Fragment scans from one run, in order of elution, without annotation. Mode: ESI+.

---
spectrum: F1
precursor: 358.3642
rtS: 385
moz: [136.9351,140.0678,149.0644,162.9839,168.9587,184.9898,185.0208,211.9073,224.8899,226.8691,231.0232,251.0186,252.9958,253.0745,272.9034,298.9922,315.3423,325.0629,356.2888,358.3655]
height: [116,63,96,122,79,83,86,76,66,73,86,69,73,56,103,76,99,93,109,999]

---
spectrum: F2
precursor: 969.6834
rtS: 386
moz: [282.0704,390.2595,410.8385,418.7261,454.4815,479.9162,534.3083,544.0200,554.7756,607.8270,618.9490,637.2572,682.0161,720.3090,737.4571,756.9589,784.9262,793.3672,872.8442,914.5884,922.9980,966.7130]
height: [999,666,640,691,794,564,743,564,564,820,896,589,589,640,871,615,820,948,589,564,615,896]

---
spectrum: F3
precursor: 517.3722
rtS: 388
moz: [86.0968,90.9774,104.1030,118.0043,120.9656,128.9583,144.1017,174.0336,210.1121,221.0249,222.1627,254.9410,256.1048,294.8247,300.9352,440.0598,444.4421,447.9422,493.7649,495.5608,514.3607,517.3738]
height: [148,77,94,104,74,97,67,80,87,117,74,80,74,87,64,70,74,87,134,74,104,999]

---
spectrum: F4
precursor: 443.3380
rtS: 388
moz: [95.0855,131.0868,133.1014,153.0179,165.0551,165.1291,201.1683,218.2088,222.0797,231.1357,252.2749,289.1710,308.9948,336.0530,356.0838,356.3807,365.3273,367.3205,423.3589,441.2355,441.3826,443.3338]
height: [60,63,71,76,95,87,65,71,54,54,79,71,82,65,60,79,71,60,57,68,60,999]

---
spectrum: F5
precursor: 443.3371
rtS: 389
moz: [90.0550,107.0844,111.0863,115.9633,131.0524,136.0752,145.1046,148.0608,160.1189,167.1033,181.1540,187.0681,203.1698,215.1797,216.0120,220.1784,253.1406,279.2202,295.2588,423.3668,441.3947,443.3369]
height: [61,92,79,59,68,70,77,65,59,63,63,63,108,110,77,59,59,59,95,120,122,999]

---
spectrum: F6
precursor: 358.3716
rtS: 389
moz: [83.0851,84.0521,107.0860,139.0042,140.9962,144.1850,159.0243,183.0821,194.1953,207.1417,219.2029,220.8934,232.0870,237.1406,296.3308,311.9706,320.8985,324.9726,335.1676,355.2882,356.2750,358.3700]
height: [83,95,49,149,66,72,83,52,89,80,63,66,49,57,92,118,57,57,86,75,80,999]

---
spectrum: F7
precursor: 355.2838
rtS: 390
moz: [88.0373,114.8972,147.0836,155.0425,169.1034,175.1473,229.2021,237.8473,268.1188,297.2308,313.2617,313.2912,320.2217,331.2985,332.2979,332.7261,333.3204,334.2498,340.3506,351.7329,353.3002,355.2797]
height: [95,67,74,71,61,91,98,74,78,61,71,145,61,128,84,95,88,71,61,57,101,999]

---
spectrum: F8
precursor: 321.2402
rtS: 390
moz: [85.0296,104.9881,133.0764,159.0371,195.0156,252.9105,259.1759,262.0651,299.1666,321.2384]
height: [80,91,49,69,55,69,55,69,63,999]

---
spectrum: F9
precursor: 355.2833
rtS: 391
moz: [77.0034,120.0783,147.0818,202.1192,210.0216,212.9940,220.9336,246.9034,249.0649,253.2018,296.1963,296.2668,303.1859,331.2993,333.2963,338.3385,345.8772,353.2402,353.2701,355.2807]
height: [153,64,57,54,64,73,89,76,70,83,70,54,134,156,70,169,70,95,111,999]

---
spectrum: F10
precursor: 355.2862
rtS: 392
moz: [95.0158,99.9798,137.0911,140.0923,149.1009,227.0656,269.1262,279.2668,281.8069,288.9110,306.9229,313.2872,318.9332,323.2216,331.3009,344.7940,353.2672]
height: [476,524,547,404,547,666,595,500,571,476,547,500,452,476,999,714,833]

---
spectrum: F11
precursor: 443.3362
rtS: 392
moz: [95.0858,144.0630,153.1174,178.9937,235.0064,247.2380,261.1897,269.0028,270.9195,274.0192,303.1740,311.1888,349.2217,373.2192,384.8485,387.6668,409.6510,411.0593,418.9900,431.8611,441.2813,443.3304]
height: [86,82,73,92,86,67,86,61,64,58,55,122,64,73,67,82,79,67,70,64,58,999]

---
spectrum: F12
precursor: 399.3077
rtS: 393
moz: [85.0296,86.0969,111.1158,144.0994,147.0332,159.0136,196.8807,254.0116,271.1710,291.0124,294.8676,314.0225,330.8457,333.2056,343.2311,346.9487,348.8510,351.1942,357.9991,367.7407,391.9934,399.3058]
height: [74,47,56,43,34,34,31,41,41,34,37,53,34,38,41,37,38,44,37,38,37,999]

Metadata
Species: Homo sapiens
MS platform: impact
Run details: method: C18 reverse phase, ESI positive, Maxis Impact HD; time: day 12; extract: ethanol-water (9:1); clinical group: healthy; material: feces
Dataset: Malawi Legume Study
Repository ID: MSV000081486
